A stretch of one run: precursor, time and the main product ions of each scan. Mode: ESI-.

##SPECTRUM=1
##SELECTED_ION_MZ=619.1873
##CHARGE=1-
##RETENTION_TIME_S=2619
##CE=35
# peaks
240.2363 : 13%
253.1693 : 55%
281.1718 : 16%
303.3069 : 13%
319.2471 : 32%
433.3836 : 15%
443.2147 : 25%
461.4821 : 17%
462.4925 : 18%
475.2281 : 16%
487.4951 : 20%
502.9904 : 19%
547.4276 : 18%
575.0943 : 20%
583.3587 : 16%
600.5272 : 42%
601.5490 : 40%
604.2567 : 100%
//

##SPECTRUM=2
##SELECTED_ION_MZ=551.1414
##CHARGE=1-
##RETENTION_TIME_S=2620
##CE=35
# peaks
257.1352 : 20%
281.0905 : 15%
333.0221 : 9%
357.0875 : 15%
371.2781 : 28%
387.3796 : 8%
389.1751 : 9%
417.3790 : 12%
447.4247 : 20%
463.2844 : 21%
465.3026 : 13%
491.5947 : 13%
505.2577 : 7%
507.3212 : 22%
515.4492 : 26%
532.7573 : 42%
533.3575 : 100%
534.0295 : 8%
//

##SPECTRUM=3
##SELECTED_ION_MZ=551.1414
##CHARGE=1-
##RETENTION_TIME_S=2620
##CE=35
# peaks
209.8725 : 78%
253.9453 : 40%
272.0328 : 72%
285.1371 : 57%
306.0774 : 33%
315.0591 : 34%
389.1403 : 27%
419.3151 : 82%
472.4656 : 41%
480.0107 : 26%
507.5551 : 53%
508.3246 : 42%
513.9008 : 31%
516.2081 : 56%
522.3972 : 100%
534.1667 : 93%
536.2614 : 33%
538.3804 : 42%
//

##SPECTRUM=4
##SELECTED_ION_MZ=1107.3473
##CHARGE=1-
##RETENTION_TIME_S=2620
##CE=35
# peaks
506.7212 : 20%
640.9469 : 49%
717.0067 : 32%
795.3256 : 9%
816.4550 : 5%
831.3199 : 18%
834.3359 : 87%
978.4164 : 100%
1045.4266 : 13%
1071.4912 : 18%
1087.0731 : 11%
//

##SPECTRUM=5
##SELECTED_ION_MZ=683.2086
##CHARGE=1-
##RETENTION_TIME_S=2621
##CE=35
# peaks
202.8600 : 5%
275.0800 : 31%
457.1566 : 6%
473.4635 : 3%
489.3438 : 4%
507.3307 : 100%
521.3201 : 6%
593.4586 : 3%
594.2783 : 9%
595.3079 : 24%
623.4545 : 10%
638.9669 : 5%
639.6663 : 3%
646.5505 : 5%
651.2908 : 4%
665.1029 : 6%
665.7098 : 14%
//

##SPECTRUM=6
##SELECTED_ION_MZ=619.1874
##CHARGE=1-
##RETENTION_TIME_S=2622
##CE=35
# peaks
253.0611 : 92%
254.2014 : 23%
276.1939 : 16%
303.3639 : 42%
319.3758 : 19%
443.3184 : 43%
461.5059 : 22%
475.6666 : 26%
487.5275 : 19%
493.7884 : 15%
544.2700 : 21%
547.3724 : 33%
575.4420 : 59%
583.3657 : 21%
589.2460 : 16%
600.6837 : 48%
601.3156 : 49%
604.3058 : 100%
//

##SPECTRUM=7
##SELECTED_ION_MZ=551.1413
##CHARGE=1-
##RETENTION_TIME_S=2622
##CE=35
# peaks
203.1926 : 18%
256.2566 : 9%
285.1232 : 16%
327.3459 : 10%
362.1849 : 8%
389.4191 : 15%
412.4453 : 25%
417.2589 : 17%
419.4699 : 19%
420.3593 : 13%
479.4376 : 10%
485.5006 : 9%
506.4069 : 10%
508.3242 : 10%
509.1146 : 26%
520.2484 : 16%
533.4345 : 100%
534.2664 : 51%
//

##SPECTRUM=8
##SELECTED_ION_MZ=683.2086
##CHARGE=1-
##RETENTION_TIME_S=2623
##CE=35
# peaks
275.1003 : 12%
489.3391 : 8%
507.4283 : 100%
594.2715 : 4%
595.2697 : 16%
623.4798 : 3%
639.4368 : 3%
665.4005 : 20%
//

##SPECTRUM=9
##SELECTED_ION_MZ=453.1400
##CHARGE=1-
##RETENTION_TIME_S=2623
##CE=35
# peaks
245.1066 : 100%
//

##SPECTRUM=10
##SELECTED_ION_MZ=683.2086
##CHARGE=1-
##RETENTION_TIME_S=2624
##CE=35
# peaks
275.1034 : 5%
489.3175 : 6%
507.3326 : 100%
595.3861 : 8%
621.5140 : 6%
623.3577 : 5%
665.4701 : 14%
//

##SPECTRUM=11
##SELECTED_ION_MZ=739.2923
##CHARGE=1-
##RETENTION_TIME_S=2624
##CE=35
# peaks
275.0241 : 100%
695.3364 : 5%
//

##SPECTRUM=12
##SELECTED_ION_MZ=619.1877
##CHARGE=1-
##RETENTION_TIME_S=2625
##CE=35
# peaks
225.1519 : 12%
231.1516 : 7%
253.0882 : 16%
271.1797 : 12%
425.1880 : 7%
439.4250 : 16%
443.2846 : 79%
459.7036 : 7%
529.3727 : 7%
531.4232 : 10%
557.6119 : 12%
559.4273 : 21%
572.5532 : 17%
575.3654 : 22%
583.2217 : 15%
600.1832 : 17%
601.4865 : 50%
604.3020 : 100%
//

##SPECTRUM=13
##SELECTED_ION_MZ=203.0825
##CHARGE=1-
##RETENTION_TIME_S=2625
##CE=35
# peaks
115.9369 : 33%
142.0569 : 13%
158.9751 : 100%
186.0491 : 9%
//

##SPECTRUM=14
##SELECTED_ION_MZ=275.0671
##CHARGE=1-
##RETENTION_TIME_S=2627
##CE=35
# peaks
203.1044 : 35%
204.0590 : 100%
232.0754 : 12%
//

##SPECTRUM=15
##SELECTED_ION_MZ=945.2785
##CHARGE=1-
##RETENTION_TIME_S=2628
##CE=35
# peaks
454.5038 : 13%
535.1839 : 53%
536.0666 : 49%
565.2154 : 13%
613.0450 : 9%
647.3421 : 10%
668.0397 : 19%
669.3425 : 100%
677.4586 : 10%
725.3636 : 26%
769.6324 : 10%
783.4387 : 23%
813.2988 : 9%
857.3777 : 17%
900.6009 : 57%
902.3243 : 17%
915.7094 : 15%
927.3138 : 28%
//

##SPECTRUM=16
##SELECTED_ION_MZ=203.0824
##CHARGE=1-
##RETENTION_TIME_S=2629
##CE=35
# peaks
115.9975 : 32%
141.9606 : 14%
159.0184 : 100%
186.0099 : 13%
//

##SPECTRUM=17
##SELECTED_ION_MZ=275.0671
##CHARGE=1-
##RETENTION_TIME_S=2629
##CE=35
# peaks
203.1106 : 29%
204.0689 : 100%
232.0585 : 11%
//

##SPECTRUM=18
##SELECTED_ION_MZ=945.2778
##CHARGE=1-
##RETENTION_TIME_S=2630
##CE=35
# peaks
311.3360 : 9%
337.2380 : 10%
499.4366 : 8%
536.1453 : 17%
563.2885 : 14%
669.3182 : 100%
719.3135 : 26%
735.0261 : 15%
788.6608 : 11%
857.3321 : 26%
864.5055 : 9%
873.2177 : 19%
900.5471 : 44%
901.4167 : 10%
909.3779 : 31%
922.5102 : 9%
926.3661 : 29%
927.2541 : 16%
//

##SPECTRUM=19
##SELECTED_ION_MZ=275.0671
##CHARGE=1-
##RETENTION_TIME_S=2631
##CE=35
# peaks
203.1101 : 30%
204.0586 : 100%
232.0605 : 12%
//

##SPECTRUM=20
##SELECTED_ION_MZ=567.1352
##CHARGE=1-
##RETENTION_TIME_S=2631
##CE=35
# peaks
399.1573 : 100%
417.2462 : 66%
535.2161 : 14%
//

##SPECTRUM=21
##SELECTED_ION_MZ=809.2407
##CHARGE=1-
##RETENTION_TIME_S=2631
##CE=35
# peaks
275.0945 : 100%
447.3768 : 4%
519.2225 : 6%
532.7811 : 11%
537.3925 : 4%
538.1881 : 5%
591.5566 : 4%
610.1818 : 5%
611.2744 : 8%
623.3311 : 4%
633.5224 : 15%
659.3091 : 9%
731.5276 : 4%
746.2443 : 5%
764.4413 : 14%
765.2768 : 19%
790.7634 : 8%
791.4402 : 7%
//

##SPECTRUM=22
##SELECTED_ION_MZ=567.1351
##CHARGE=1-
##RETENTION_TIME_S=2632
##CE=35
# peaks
399.1626 : 100%
417.1918 : 69%
523.2744 : 3%
535.1885 : 15%
//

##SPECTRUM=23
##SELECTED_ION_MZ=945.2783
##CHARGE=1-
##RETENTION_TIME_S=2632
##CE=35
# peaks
433.1803 : 11%
535.2980 : 29%
542.1500 : 12%
578.7495 : 7%
668.6470 : 46%
669.3705 : 100%
749.3213 : 11%
769.1328 : 7%
784.9334 : 6%
816.4172 : 8%
857.0037 : 11%
861.3832 : 13%
882.3276 : 13%
901.4300 : 14%
908.0277 : 10%
913.6645 : 8%
926.5853 : 21%
927.5418 : 8%
//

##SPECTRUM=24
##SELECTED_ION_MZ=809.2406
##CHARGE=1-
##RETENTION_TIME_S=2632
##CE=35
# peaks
275.1407 : 100%
303.0786 : 5%
330.8587 : 5%
447.2057 : 5%
533.2576 : 14%
538.4194 : 6%
547.1456 : 15%
610.3137 : 4%
611.6334 : 4%
612.3783 : 5%
633.2491 : 15%
645.4062 : 5%
646.2761 : 5%
685.7256 : 4%
764.1654 : 11%
765.3239 : 20%
790.3892 : 12%
791.4593 : 5%
//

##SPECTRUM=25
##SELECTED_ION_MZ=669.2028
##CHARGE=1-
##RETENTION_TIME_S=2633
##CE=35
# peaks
311.1470 : 89%
312.2008 : 36%
342.2872 : 5%
357.2109 : 100%
358.1859 : 50%
479.2723 : 9%
480.3350 : 5%
//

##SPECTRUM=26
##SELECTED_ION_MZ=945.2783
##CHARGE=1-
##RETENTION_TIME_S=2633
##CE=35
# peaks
408.0969 : 40%
463.3636 : 21%
535.4621 : 36%
552.4637 : 18%
579.1559 : 29%
618.6541 : 18%
669.3900 : 52%
670.3691 : 43%
779.2827 : 26%
784.4255 : 19%
848.5964 : 23%
858.4575 : 42%
859.4100 : 27%
865.5797 : 27%
882.3763 : 25%
901.5436 : 100%
902.5528 : 68%
914.1242 : 27%
//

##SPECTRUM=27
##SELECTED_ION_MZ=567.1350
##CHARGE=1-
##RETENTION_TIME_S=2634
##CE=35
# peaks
399.1713 : 100%
417.1900 : 73%
535.2806 : 13%
//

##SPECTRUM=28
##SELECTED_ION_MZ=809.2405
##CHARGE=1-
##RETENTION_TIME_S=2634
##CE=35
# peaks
275.1385 : 100%
302.0666 : 6%
304.0675 : 6%
447.2812 : 8%
518.9364 : 6%
532.0064 : 12%
533.3566 : 11%
610.2042 : 11%
612.4529 : 12%
633.3740 : 36%
635.7197 : 6%
727.3548 : 6%
737.4491 : 6%
764.3188 : 13%
765.2909 : 40%
772.9181 : 7%
790.2415 : 18%
791.4861 : 18%
//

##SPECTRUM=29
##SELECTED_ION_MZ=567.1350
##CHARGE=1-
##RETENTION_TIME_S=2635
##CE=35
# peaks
267.0380 : 3%
399.1694 : 100%
400.2095 : 32%
417.2018 : 72%
418.1879 : 20%
535.1693 : 15%
536.2769 : 6%
//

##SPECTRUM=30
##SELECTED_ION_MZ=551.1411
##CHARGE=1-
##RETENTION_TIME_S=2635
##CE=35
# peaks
177.9646 : 11%
207.8805 : 11%
240.9878 : 11%
277.1197 : 10%
310.9553 : 17%
327.2331 : 15%
343.1838 : 29%
357.2319 : 25%
376.1995 : 9%
417.4153 : 27%
439.1188 : 14%
445.1758 : 9%
465.1267 : 23%
477.4333 : 10%
480.9325 : 11%
505.3142 : 100%
510.8187 : 9%
535.3370 : 24%
//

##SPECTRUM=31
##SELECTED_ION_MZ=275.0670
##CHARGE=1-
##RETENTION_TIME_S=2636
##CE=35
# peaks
203.0471 : 100%
231.0732 : 10%
//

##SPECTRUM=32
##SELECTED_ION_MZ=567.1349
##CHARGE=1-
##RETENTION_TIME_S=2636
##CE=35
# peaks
399.1812 : 100%
400.1664 : 53%
417.2029 : 65%
418.2114 : 38%
535.2004 : 14%
536.2811 : 10%
//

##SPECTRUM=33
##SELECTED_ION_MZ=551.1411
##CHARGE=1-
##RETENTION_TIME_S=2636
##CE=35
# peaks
161.0042 : 13%
243.2500 : 18%
275.1996 : 13%
343.2404 : 22%
346.2418 : 17%
373.1210 : 26%
411.4939 : 17%
413.3245 : 11%
417.3763 : 14%
420.4135 : 25%
421.1860 : 20%
465.2751 : 15%
505.1884 : 100%
509.3305 : 65%
511.4684 : 69%
525.2203 : 15%
535.3041 : 59%
537.3412 : 14%
//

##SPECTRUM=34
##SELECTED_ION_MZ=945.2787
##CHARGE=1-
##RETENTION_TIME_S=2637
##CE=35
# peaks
380.4438 : 6%
586.6473 : 24%
669.1472 : 21%
670.5089 : 68%
677.3466 : 6%
731.7036 : 17%
784.3032 : 43%
846.6298 : 11%
857.7089 : 17%
874.5605 : 33%
886.6189 : 15%
901.3111 : 100%
902.5073 : 91%
907.1301 : 6%
910.4173 : 6%
916.4789 : 16%
923.5720 : 73%
928.5778 : 55%
//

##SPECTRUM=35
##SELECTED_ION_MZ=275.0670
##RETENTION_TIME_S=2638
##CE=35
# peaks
203.0617 : 100%
231.0800 : 10%
//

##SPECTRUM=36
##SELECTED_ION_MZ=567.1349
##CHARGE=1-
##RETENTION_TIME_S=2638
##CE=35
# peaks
399.1955 : 100%
400.2316 : 29%
417.2079 : 70%
418.3027 : 19%
535.1850 : 12%
536.3144 : 7%
//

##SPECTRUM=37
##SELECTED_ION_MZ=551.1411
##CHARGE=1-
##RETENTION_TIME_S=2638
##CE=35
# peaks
171.1806 : 27%
253.1910 : 46%
259.2408 : 39%
282.9859 : 29%
327.1219 : 81%
339.1149 : 75%
357.1487 : 92%
373.3956 : 37%
388.7684 : 40%
405.4579 : 32%
417.2367 : 65%
465.2489 : 62%
488.7425 : 33%
505.0986 : 72%
506.9908 : 67%
509.3090 : 100%
525.5479 : 33%
535.3774 : 72%
//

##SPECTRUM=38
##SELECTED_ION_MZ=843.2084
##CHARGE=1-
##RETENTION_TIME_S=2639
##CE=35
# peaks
565.1834 : 5%
640.3855 : 3%
681.2903 : 100%
798.6503 : 10%
825.3006 : 8%
//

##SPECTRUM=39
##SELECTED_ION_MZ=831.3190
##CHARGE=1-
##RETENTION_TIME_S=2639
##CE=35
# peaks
409.1177 : 5%
563.0062 : 8%
605.0837 : 22%
633.1117 : 5%
634.2415 : 19%
635.1766 : 6%
638.9891 : 5%
644.8399 : 3%
698.0872 : 4%
726.2402 : 5%
759.1828 : 4%
767.3033 : 6%
785.0524 : 100%
786.3055 : 22%
787.3238 : 7%
800.5094 : 4%
812.3583 : 4%
813.4122 : 12%
//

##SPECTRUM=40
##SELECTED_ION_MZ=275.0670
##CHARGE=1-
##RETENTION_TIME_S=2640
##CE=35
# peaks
203.0495 : 100%
231.0829 : 10%
//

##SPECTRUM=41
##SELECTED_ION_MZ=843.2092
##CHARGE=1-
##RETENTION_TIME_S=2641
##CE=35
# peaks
275.8420 : 4%
545.3157 : 4%
564.1828 : 4%
565.2580 : 7%
566.2407 : 8%
666.4776 : 8%
681.3291 : 100%
715.0285 : 3%
796.0676 : 4%
798.5663 : 22%
799.3290 : 11%
803.5300 : 3%
807.2435 : 5%
820.5399 : 5%
824.4476 : 11%
825.5286 : 9%
//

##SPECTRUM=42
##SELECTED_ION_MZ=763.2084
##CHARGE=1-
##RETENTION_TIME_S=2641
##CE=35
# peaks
285.1152 : 8%
313.2224 : 3%
399.2465 : 65%
417.3275 : 9%
451.2253 : 4%
553.8187 : 5%
566.2089 : 18%
567.3105 : 100%
581.2764 : 3%
621.2512 : 5%
715.2844 : 4%
719.3383 : 3%
727.2078 : 4%
745.3138 : 56%
//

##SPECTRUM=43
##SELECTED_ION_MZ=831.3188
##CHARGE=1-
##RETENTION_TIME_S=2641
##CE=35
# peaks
387.2104 : 5%
389.0990 : 5%
390.1907 : 4%
409.3153 : 9%
439.6655 : 3%
605.0035 : 32%
633.3223 : 10%
634.3052 : 33%
635.3010 : 5%
669.3139 : 8%
698.9898 : 4%
741.3396 : 4%
743.5872 : 7%
762.5681 : 7%
785.0859 : 100%
786.4451 : 15%
787.2146 : 5%
813.2383 : 7%
//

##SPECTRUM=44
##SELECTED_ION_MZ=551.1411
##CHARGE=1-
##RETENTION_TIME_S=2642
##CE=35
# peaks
202.9713 : 34%
231.1879 : 3%
275.1140 : 100%
354.9579 : 4%
489.1082 : 3%
491.4124 : 6%
507.0733 : 5%
509.1653 : 3%
533.0201 : 9%
//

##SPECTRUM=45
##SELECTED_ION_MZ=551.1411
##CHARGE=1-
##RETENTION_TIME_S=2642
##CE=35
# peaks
203.1953 : 16%
204.0734 : 23%
258.1805 : 26%
275.2474 : 74%
276.1265 : 63%
277.0403 : 15%
388.7064 : 70%
430.2457 : 26%
435.6722 : 18%
447.4177 : 40%
471.1130 : 15%
485.9600 : 18%
490.1813 : 33%
491.4503 : 15%
508.4553 : 100%
509.5150 : 30%
533.6144 : 69%
534.3825 : 78%
//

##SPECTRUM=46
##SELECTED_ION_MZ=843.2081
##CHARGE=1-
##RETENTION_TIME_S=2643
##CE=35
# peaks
521.4945 : 4%
545.4338 : 5%
565.5324 : 4%
566.3298 : 11%
667.3057 : 5%
681.2415 : 100%
757.4582 : 4%
771.3557 : 4%
781.2039 : 5%
794.1999 : 6%
798.0751 : 11%
798.7672 : 4%
799.5218 : 18%
806.7971 : 3%
825.1315 : 25%
//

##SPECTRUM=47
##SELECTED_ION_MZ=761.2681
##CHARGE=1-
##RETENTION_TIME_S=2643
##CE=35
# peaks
285.0819 : 9%
399.1627 : 63%
417.2256 : 7%
554.2163 : 4%
566.2314 : 19%
567.2197 : 100%
621.3242 : 8%
715.3486 : 12%
727.2831 : 3%
745.2656 : 47%
//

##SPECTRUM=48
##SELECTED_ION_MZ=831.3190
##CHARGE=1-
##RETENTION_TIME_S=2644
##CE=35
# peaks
329.3381 : 6%
372.2534 : 7%
387.3005 : 10%
389.2715 : 6%
409.1757 : 9%
439.3077 : 5%
440.2310 : 8%
605.2897 : 39%
633.2402 : 12%
634.3217 : 33%
635.3867 : 10%
639.6337 : 6%
669.3039 : 10%
699.7335 : 5%
785.1439 : 100%
787.4280 : 22%
812.1859 : 11%
813.3555 : 6%
//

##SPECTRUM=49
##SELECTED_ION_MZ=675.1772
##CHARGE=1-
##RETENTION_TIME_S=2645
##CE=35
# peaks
343.1683 : 18%
345.2805 : 27%
363.1841 : 6%
383.1147 : 100%
392.4337 : 3%
417.3120 : 4%
493.3164 : 3%
507.3141 : 14%
511.1622 : 8%
586.9935 : 24%
593.4223 : 3%
600.2412 : 8%
630.7186 : 13%
631.3863 : 31%
652.5256 : 3%
657.4740 : 8%
//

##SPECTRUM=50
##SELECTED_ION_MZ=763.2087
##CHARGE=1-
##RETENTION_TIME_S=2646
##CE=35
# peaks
285.1207 : 8%
399.1625 : 57%
417.3202 : 6%
554.1240 : 5%
565.5632 : 3%
566.2460 : 15%
567.2337 : 100%
581.3204 : 3%
621.2070 : 7%
715.3203 : 7%
727.3157 : 4%
745.3180 : 52%
//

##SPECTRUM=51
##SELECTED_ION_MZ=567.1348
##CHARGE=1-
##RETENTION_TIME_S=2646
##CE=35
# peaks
399.1942 : 58%
400.1487 : 100%
401.2547 : 33%
417.2706 : 33%
418.1935 : 68%
419.2247 : 23%
465.2925 : 18%
536.1752 : 19%
537.3079 : 6%
//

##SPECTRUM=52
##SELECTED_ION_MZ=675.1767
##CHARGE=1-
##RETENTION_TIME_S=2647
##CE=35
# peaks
199.1932 : 4%
240.9637 : 4%
343.3003 : 22%
345.2515 : 30%
363.1055 : 10%
383.1489 : 100%
425.1275 : 9%
507.2149 : 18%
511.1260 : 5%
512.2535 : 4%
513.4499 : 3%
571.1317 : 4%
586.8664 : 39%
603.3098 : 4%
613.9697 : 7%
631.2108 : 55%
656.3191 : 4%
657.2083 : 7%
//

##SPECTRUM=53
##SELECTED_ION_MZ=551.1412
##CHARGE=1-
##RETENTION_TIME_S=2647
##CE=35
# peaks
204.1521 : 53%
227.0071 : 54%
272.3129 : 33%
274.9781 : 95%
276.0730 : 27%
327.2436 : 47%
357.2392 : 34%
362.9960 : 55%
374.2881 : 78%
375.1929 : 38%
376.2572 : 32%
390.1258 : 43%
406.0959 : 48%
505.2761 : 65%
506.2729 : 54%
508.3410 : 31%
522.3580 : 86%
533.4367 : 100%
//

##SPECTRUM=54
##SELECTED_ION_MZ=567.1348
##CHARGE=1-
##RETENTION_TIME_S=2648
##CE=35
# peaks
399.2111 : 50%
400.1706 : 100%
401.2943 : 32%
417.2103 : 31%
418.2124 : 70%
419.2133 : 21%
465.3160 : 17%
524.2566 : 3%
536.2601 : 20%
537.3185 : 8%
//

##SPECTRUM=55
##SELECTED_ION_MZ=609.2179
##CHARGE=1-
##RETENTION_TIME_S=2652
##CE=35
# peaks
193.9757 : 35%
223.1157 : 31%
401.2114 : 24%
403.1676 : 23%
413.1157 : 44%
414.3012 : 16%
427.2650 : 29%
431.3922 : 23%
433.3536 : 24%
445.1732 : 35%
447.1489 : 16%
457.2137 : 20%
493.2327 : 56%
564.7748 : 19%
565.4611 : 44%
590.7860 : 21%
591.3984 : 100%
593.9672 : 27%
//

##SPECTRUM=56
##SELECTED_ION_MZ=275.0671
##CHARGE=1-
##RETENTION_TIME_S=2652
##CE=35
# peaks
203.0728 : 26%
204.0529 : 100%
232.1520 : 10%
//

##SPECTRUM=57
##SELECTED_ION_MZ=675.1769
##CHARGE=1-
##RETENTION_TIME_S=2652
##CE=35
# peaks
312.0213 : 11%
343.2570 : 19%
344.2864 : 20%
345.2120 : 23%
346.0621 : 12%
363.4376 : 14%
383.1101 : 57%
384.3214 : 100%
460.8051 : 13%
494.2773 : 11%
507.4510 : 22%
508.3654 : 16%
547.2643 : 14%
587.9769 : 24%
589.7097 : 20%
630.3216 : 22%
632.3332 : 44%
657.5716 : 24%
//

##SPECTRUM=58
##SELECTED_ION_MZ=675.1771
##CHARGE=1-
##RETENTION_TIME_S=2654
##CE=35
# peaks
311.2260 : 13%
312.1661 : 20%
343.2032 : 13%
344.1858 : 8%
345.3964 : 22%
363.3105 : 19%
383.3144 : 34%
384.1642 : 79%
426.2443 : 10%
492.7900 : 11%
507.2017 : 18%
508.3159 : 16%
587.5447 : 26%
588.4335 : 10%
630.0652 : 12%
631.3165 : 16%
632.1699 : 100%
657.6666 : 23%
//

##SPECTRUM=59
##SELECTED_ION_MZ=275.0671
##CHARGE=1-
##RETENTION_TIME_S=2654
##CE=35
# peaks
203.0646 : 24%
204.0573 : 100%
232.0865 : 12%
//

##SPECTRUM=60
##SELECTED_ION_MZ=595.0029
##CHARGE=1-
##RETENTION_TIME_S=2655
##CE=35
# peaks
271.1430 : 6%
311.1622 : 3%
372.9799 : 4%
419.2491 : 5%
463.4891 : 5%
505.5873 : 6%
506.3465 : 8%
507.5943 : 3%
513.2192 : 100%
532.1577 : 4%
550.4293 : 8%
551.2941 : 6%
576.2473 : 7%
577.1898 : 7%
//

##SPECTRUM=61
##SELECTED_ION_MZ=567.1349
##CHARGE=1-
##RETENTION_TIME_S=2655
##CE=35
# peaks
399.1681 : 100%
417.2196 : 69%
535.2267 : 12%
//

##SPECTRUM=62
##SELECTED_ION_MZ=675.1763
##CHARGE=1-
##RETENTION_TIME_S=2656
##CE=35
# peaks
311.1340 : 19%
312.0555 : 20%
343.1409 : 21%
383.1841 : 20%
384.1871 : 100%
493.2615 : 16%
500.4169 : 21%
507.1506 : 24%
508.3248 : 18%
587.5719 : 23%
588.3343 : 16%
630.3942 : 45%
631.4134 : 33%
632.4274 : 62%
640.2926 : 16%
645.4376 : 21%
649.3205 : 17%
658.5347 : 21%
//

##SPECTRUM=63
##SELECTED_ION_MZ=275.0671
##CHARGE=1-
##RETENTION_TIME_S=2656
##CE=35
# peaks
203.0993 : 38%
204.0717 : 100%
232.0691 : 11%
//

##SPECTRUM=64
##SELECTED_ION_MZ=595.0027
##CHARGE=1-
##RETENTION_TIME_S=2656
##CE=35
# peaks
271.0222 : 3%
418.2969 : 4%
419.2288 : 3%
501.9382 : 3%
505.9421 : 4%
513.2291 : 100%
547.7525 : 4%
550.3724 : 3%
551.4583 : 3%
575.3645 : 3%
576.5760 : 10%
577.5021 : 3%
//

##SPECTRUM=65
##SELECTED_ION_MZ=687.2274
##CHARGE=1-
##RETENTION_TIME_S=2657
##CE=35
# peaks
535.3138 : 6%
543.2590 : 25%
585.2847 : 4%
605.2247 : 5%
657.3064 : 8%
669.3037 : 100%
//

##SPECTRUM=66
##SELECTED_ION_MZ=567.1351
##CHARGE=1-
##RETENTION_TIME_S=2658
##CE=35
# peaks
399.1916 : 100%
417.2075 : 61%
431.2413 : 3%
523.1269 : 3%
535.2623 : 17%
//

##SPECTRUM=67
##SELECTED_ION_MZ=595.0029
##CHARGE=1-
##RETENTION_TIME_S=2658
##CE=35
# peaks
271.1169 : 4%
506.3116 : 5%
513.1611 : 100%
551.3347 : 4%
576.7214 : 6%
//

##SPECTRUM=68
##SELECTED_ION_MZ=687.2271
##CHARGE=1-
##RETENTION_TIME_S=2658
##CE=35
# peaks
311.1537 : 5%
535.3372 : 9%
543.2732 : 42%
585.3130 : 8%
605.3096 : 4%
639.3626 : 4%
657.4379 : 9%
669.2692 : 100%
//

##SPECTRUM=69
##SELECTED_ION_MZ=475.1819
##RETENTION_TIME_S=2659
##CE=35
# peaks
216.0606 : 50%
231.0975 : 100%
243.0200 : 41%
429.3076 : 5%
431.2599 : 47%
//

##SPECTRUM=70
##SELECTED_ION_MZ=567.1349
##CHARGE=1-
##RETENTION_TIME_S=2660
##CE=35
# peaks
371.2951 : 3%
399.1693 : 100%
417.2714 : 59%
535.2257 : 15%
//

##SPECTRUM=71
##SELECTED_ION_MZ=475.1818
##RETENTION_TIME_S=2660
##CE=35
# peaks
216.0911 : 52%
231.1064 : 100%
242.9786 : 44%
429.2146 : 6%
431.2292 : 45%
//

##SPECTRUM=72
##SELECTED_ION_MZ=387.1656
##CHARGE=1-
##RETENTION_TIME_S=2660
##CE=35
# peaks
181.0722 : 62%
225.0535 : 100%
341.1317 : 8%
//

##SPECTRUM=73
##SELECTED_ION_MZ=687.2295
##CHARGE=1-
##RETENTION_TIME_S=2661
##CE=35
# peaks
311.1574 : 8%
535.2424 : 19%
543.2691 : 80%
585.2078 : 17%
625.3058 : 5%
639.3179 : 4%
657.3227 : 9%
669.3690 : 100%
//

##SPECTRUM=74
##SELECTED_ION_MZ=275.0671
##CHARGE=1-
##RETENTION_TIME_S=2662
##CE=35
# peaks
203.0435 : 100%
231.1138 : 12%
//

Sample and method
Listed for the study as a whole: Petroselinum crispum, blank sample
Instrument: LTQ-FT (Thermo Fisher Scientific)
Sample: cultivar: Paramount; organism: Petroselinum crispum; treatment: cultivation shelf grown, 34S labeled
Title: LC-MS analysis of parsley
